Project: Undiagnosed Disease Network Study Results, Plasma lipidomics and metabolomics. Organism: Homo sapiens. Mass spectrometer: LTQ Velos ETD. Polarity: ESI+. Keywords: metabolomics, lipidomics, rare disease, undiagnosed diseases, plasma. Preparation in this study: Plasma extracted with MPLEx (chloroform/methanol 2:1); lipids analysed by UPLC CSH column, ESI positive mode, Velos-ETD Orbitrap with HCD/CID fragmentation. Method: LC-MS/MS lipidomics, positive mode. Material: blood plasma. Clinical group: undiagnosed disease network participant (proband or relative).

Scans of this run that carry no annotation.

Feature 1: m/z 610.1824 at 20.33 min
147.0656	43
149.0449	143
167.0559	17
221.0845	296
225.0431	22
239.0952	92
266.9992	105
281.0513	194
285.0099	198
299.0619	125
326.9664	29
341.0192	10
344.9767	31
355.0702	999
400.9847	160
415.0367	102
418.9951	44
489.0553	21

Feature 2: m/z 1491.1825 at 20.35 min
713.6309	21
714.7179	24
731.5355	535
732.5476	472
745.5814	30
746.5989	25
760.5543	901
761.5526	768
774.6237	74
775.5392	98
846.7128	11
863.7023	19
864.7142	21
884.5316	16
914.6780	22
915.7520	22
943.5890	961
944.6050	999
1432.9879	20
1474.0905	16

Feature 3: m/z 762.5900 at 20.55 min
183.9979	999
185.0116	301
186.0175	105
378.1760	34
385.2905	13
497.4140	11
505.2838	13
744.4697	13

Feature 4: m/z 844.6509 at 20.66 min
184.0321	23
356.7802	15
478.3385	29
504.3838	34
506.3234	52
507.3145	47
508.2617	16
526.3646	46
527.3701	53
528.3486	13
542.1863	15
545.8191	12
550.3216	22
553.1988	23
573.3032	14
659.4853	142
661.5392	51
677.9204	16
689.0293	16
689.8581	14
691.9745	40
701.7821	93
702.4181	78
703.4482	15
714.3745	24
720.6820	18
747.5512	18
784.3234	30
785.5250	176
786.5206	999
787.2241	29
798.5073	13
814.5147	80
826.5807	28
832.6586	32
833.6657	19

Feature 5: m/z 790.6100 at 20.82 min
124.9998	37
184.0734	999
185.0770	408
186.0777	400
187.0813	81
188.0818	10

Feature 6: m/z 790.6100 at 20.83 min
184.0576	999
185.0453	407
186.0385	366
186.9978	79
505.3911	14
525.4988	10
527.4398	27

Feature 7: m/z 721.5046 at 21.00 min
184.0646	108
211.0233	266
281.1066	121
282.2024	160
397.1559	71
517.7051	184
555.5822	102
578.6963	130
580.4738	541
596.5902	143
597.5437	238
627.6043	55
636.4958	173
643.5771	396
647.2603	132
661.4531	629
663.4797	999
673.8142	172
703.4242	715
704.6909	107

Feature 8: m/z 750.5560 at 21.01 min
146.9817	999
180.9547	27
184.0733	292
185.0766	49
200.2022	28
201.2108	24
296.2255	28
311.3288	29
361.2769	36
374.9311	30
387.2876	77
551.3356	51
603.5357	100
604.5405	291
607.3885	49
625.5155	122
626.5201	414
663.2524	28

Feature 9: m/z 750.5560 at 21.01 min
183.9747	44
185.0125	18
359.2390	16
361.2245	30
364.1978	45
387.2044	21
390.2105	75
392.2020	45
603.5043	24
604.5077	29
607.3729	13
609.4935	13
625.4354	926
626.4358	999
663.3213	110
706.4600	26
707.4596	10
732.5778	23

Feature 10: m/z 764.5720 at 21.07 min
102.1275	999
184.0730	106
185.0766	41
186.0773	26
280.3004	12
343.1918	14
361.2743	17
378.2785	18
387.2890	105
746.4484	10

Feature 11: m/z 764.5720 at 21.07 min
184.0309	91
185.2036	41
185.9525	68
269.1595	19
344.2367	14
361.3630	172
364.4147	15
375.3378	15
378.2322	999
379.0096	28
387.2654	611
390.2642	65
404.3001	594
479.1829	40
480.1695	39
484.2913	27
503.2118	20
510.4810	38
570.4424	16
579.9488	14
623.5209	80
640.7672	20
662.7286	24
663.4294	45
666.7325	16
690.5153	16
704.0930	23
704.8457	28
705.6169	49
720.8347	50
721.5892	47
729.4730	23
733.5421	18
746.4188	328
747.5228	82
748.4249	34

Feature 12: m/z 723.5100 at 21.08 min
184.1161	15
207.1673	11
343.1309	14
391.2816	18
401.3459	13
436.3854	17
443.1354	17
473.2315	13
491.2113	29
496.4329	14
526.5957	11
547.2883	14
568.4861	11
576.6281	33
577.6483	40
598.5246	137
599.5222	999
603.5466	44
608.4536	65
609.6450	22
617.4550	13
624.9504	13
625.5820	244
641.3549	12
654.3392	14
659.8484	11
663.4011	250
664.4922	522
677.4852	15
679.4636	60
680.3981	24
694.2054	25
704.4803	21
705.4658	199
706.3443	205
714.5775	11

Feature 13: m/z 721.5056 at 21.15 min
93.0651	25
108.9901	31
179.2245	32
184.0732	999
185.0768	292
186.0777	232
341.2335	27
359.7828	27
452.9969	27
519.1131	28
519.4050	27
551.3101	38

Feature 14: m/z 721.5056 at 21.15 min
184.0316	999
185.0717	308
186.0370	74
187.0188	18
224.9613	35
227.0418	14
236.9155	35
256.1765	26
317.2542	22
399.2624	17
400.3431	14
409.4318	17
442.4352	19
455.1033	14
461.7613	34
478.3873	22
480.3229	17
481.5405	24
502.3289	15
517.4139	21
574.5473	16
589.2694	29
596.6042	30
597.5153	65
598.5650	24
608.1079	13
641.2798	16
647.5660	48
661.8491	27
663.4738	43
673.4384	16
684.6802	13
691.5057	36
702.4646	28
703.5193	54
704.4219	121

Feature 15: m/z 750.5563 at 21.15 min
99.0805	13
124.9995	26
146.9821	123
184.0732	999
185.0770	178
186.0778	82
243.0962	16
340.0204	16
340.8226	18
361.2748	39
430.0008	14
475.7401	15
514.7965	14
528.9340	16
550.6893	14
599.1353	17
603.5347	34
604.5367	26
618.7753	13
626.5167	47
648.4830	15
658.2232	18

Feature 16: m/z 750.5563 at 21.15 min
183.9605	582
185.0875	104
185.9913	37
359.2227	22
361.2221	88
364.2888	35
387.2894	41
390.2637	341
392.2764	165
425.1930	15
466.1989	20
496.1410	18
508.1907	12
603.5197	76
604.5825	31
607.3545	24
608.8618	14
609.5570	70
625.4756	270
626.4630	999
627.4648	14
628.2933	13
649.4626	24
652.5173	26
663.3511	101
664.5585	12
691.3982	25
692.5969	16
693.5521	25
707.3743	177
715.8082	36
716.5511	16
721.1045	38
731.2751	18
732.4742	74
733.5637	80

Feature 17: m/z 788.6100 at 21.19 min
124.9997	38
184.0731	999
185.0768	212
186.0775	72
439.2211	11
504.2463	11

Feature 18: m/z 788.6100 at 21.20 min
184.0587	999
185.0450	209
186.1131	57
439.2630	17
504.2567	61
505.2925	12
508.3024	16
525.3795	13
745.6229	17

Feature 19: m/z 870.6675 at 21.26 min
184.1076	28
528.3994	17
550.2772	14
687.6513	14
776.5475	11
788.4330	12
811.4106	203
812.5662	999
834.6481	16

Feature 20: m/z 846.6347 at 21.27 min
184.0035	999
528.2928	29
529.4312	13
536.3596	31
663.6066	21
703.8414	16
786.5547	124
787.5325	136

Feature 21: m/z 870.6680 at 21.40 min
184.1810	31
413.3524	13
488.4684	14
490.5129	89
491.4427	15
492.4330	17
502.5408	12
515.4706	12
528.4186	11
532.9199	32
549.3455	11
563.5700	15
579.6472	13
634.5208	17
665.4023	20
687.4523	14
721.2734	11
796.7335	13
810.6053	81
811.5998	318
812.6118	999
813.4198	28
824.6987	68
825.7674	11
834.8566	45
835.8958	18
836.5533	12
838.6498	22
850.5244	42
851.5855	30
852.7148	53
853.7227	31

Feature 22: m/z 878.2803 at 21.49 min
207.0285	15
223.0856	10
237.0499	248
311.0655	44
355.0986	22
371.0603	17
385.0660	17
445.0644	11
459.1643	16
533.0735	26
607.1021	77
827.1646	18
828.5701	254
829.1940	999

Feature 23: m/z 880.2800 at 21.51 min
149.0450	12
163.0604	38
207.0322	10
207.0681	25
221.0828	14
223.0634	36
224.0651	10
237.0793	999
238.0798	255
239.0757	235
281.0487	13
311.0975	58
312.0992	15
313.0961	16

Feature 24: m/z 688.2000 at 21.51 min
147.0659	112
149.0448	410
151.0417	263
207.0323	102
209.0286	90
221.0842	377
222.0847	204
223.0803	374
225.0434	267
226.0430	116
227.0394	254
239.0936	110
241.0919	112
283.0481	154
285.0091	98
287.0064	176
301.0587	130
341.0180	314
342.0179	330
343.0153	999
344.0153	428
345.0139	410
355.0698	163
356.0707	192
357.0677	546
358.0674	259
359.0591	294
360.0291	265
361.0263	716
362.0258	310
363.0236	249
402.9814	194
404.9818	126
431.0866	260
432.0869	155
433.0856	172

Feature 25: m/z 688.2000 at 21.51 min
207.0349	18
221.0877	27
222.1323	13
223.0930	27
224.2749	12
266.9683	15
269.1647	20
281.9962	13
283.0538	14
295.1321	12
296.0540	13
297.1160	22
340.9716	57
342.0990	66
343.0205	157
344.0553	65
345.0666	62
355.0188	60
356.0987	98
357.0420	246
358.0221	100
359.0273	103
359.9777	18
360.9457	36
362.8864	12
429.0024	150
430.0774	233
431.0428	999
432.0409	612
433.0235	901
447.1737	22
448.0384	23
449.1064	36
655.0276	21
669.8939	16
670.9523	25

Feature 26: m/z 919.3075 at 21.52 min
146.9817	437
184.0726	67
341.3037	42
411.4392	30
425.7116	27
529.0314	31
629.5503	228
651.5317	999
775.5245	453
834.5972	341

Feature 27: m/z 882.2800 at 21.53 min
163.0604	56
164.0630	14
165.0577	14
223.0643	47
224.0652	13
225.0594	25
237.0794	999
238.0801	475
239.0758	617
240.0771	98
241.0720	25
293.7624	11
311.0972	43
312.0987	23
313.0939	51
435.4027	14
543.6930	11
607.8913	13

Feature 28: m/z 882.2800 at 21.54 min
206.9112	17
236.9844	132
238.0676	57
238.9924	70
239.9960	14
310.9717	11
313.0824	19
357.0509	14
608.9530	31
610.1456	21
611.0652	25
796.5490	14
797.5461	14
831.2168	27
832.2928	159
833.1180	999

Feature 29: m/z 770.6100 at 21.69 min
184.0345	765
407.4016	13
502.3198	111
508.4057	24
629.5435	999
710.5204	49
711.5739	18
752.5841	10

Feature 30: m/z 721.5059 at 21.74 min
125.0014	21
184.0731	999
185.0772	65
368.3678	23
404.0548	20
480.8061	21

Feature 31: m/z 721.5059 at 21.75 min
184.0015	999
184.9460	141
239.0753	37
283.1817	44
308.2258	42
351.1761	38
387.2934	37
456.2646	38
489.4015	56
491.3795	37
517.1401	44
533.1165	54
539.2084	35
557.3741	52
572.5329	38
575.4740	81
589.8506	66
591.1989	36
597.3564	228
598.0977	57
601.5623	45
603.5001	40
622.5293	60
628.1847	37
643.4944	62
661.3241	355
665.3551	37
667.6567	42
675.2502	39
677.4316	73
685.6096	71
687.6294	70
694.6354	152
702.4343	66
703.5419	380
704.5823	121

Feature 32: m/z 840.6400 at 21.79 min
184.0030	999
185.0427	248
186.1004	112
525.3918	18
526.5159	11
556.4207	13
699.4067	10
763.5009	14
780.3499	15
781.5598	27
782.6267	10
793.4821	23
821.8367	11
822.6339	23
831.9557	13

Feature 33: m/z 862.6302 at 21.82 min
184.0080	999
478.3542	10
506.3478	16
507.3393	10
534.4449	14
550.2483	31
552.4156	29
577.2702	10
578.3095	17
677.5283	19
678.6227	123
679.5870	107
801.6014	64
802.4852	525
803.5084	590
806.4954	114
826.5523	14
844.7234	21
845.6019	15

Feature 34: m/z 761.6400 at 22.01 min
184.0563	999
185.0505	296
186.0624	104
742.7988	27
743.6197	200

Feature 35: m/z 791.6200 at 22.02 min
104.1068	10
124.9999	33
184.0733	999
185.0769	315
186.0777	195
187.0816	23

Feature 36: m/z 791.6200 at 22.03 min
184.0213	999
185.0321	295
186.0641	168
187.1388	12
526.4288	11
732.4683	10
762.1713	42

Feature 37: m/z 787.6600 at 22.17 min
184.0139	999
185.0319	259
186.0626	69
446.3445	11
768.8153	18
769.6343	184

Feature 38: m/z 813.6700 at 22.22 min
184.0451	999
185.0100	227
186.0741	102
753.6429	39
754.4282	21
794.6431	66
795.7123	196

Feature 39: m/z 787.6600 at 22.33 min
183.9913	999
184.9633	208
185.9908	81
237.0292	18
663.4731	32
768.6044	22
769.6590	229

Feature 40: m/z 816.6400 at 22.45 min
183.9627	999
184.9488	257
185.9654	111
432.3245	10
532.1913	13
552.1462	14
553.4161	22
554.3322	16
693.4841	11
757.5004	31
758.3446	11
759.5247	16
760.5222	62
773.3686	24
797.4764	68
798.5471	107
799.6233	63
800.5657	13
807.7206	14
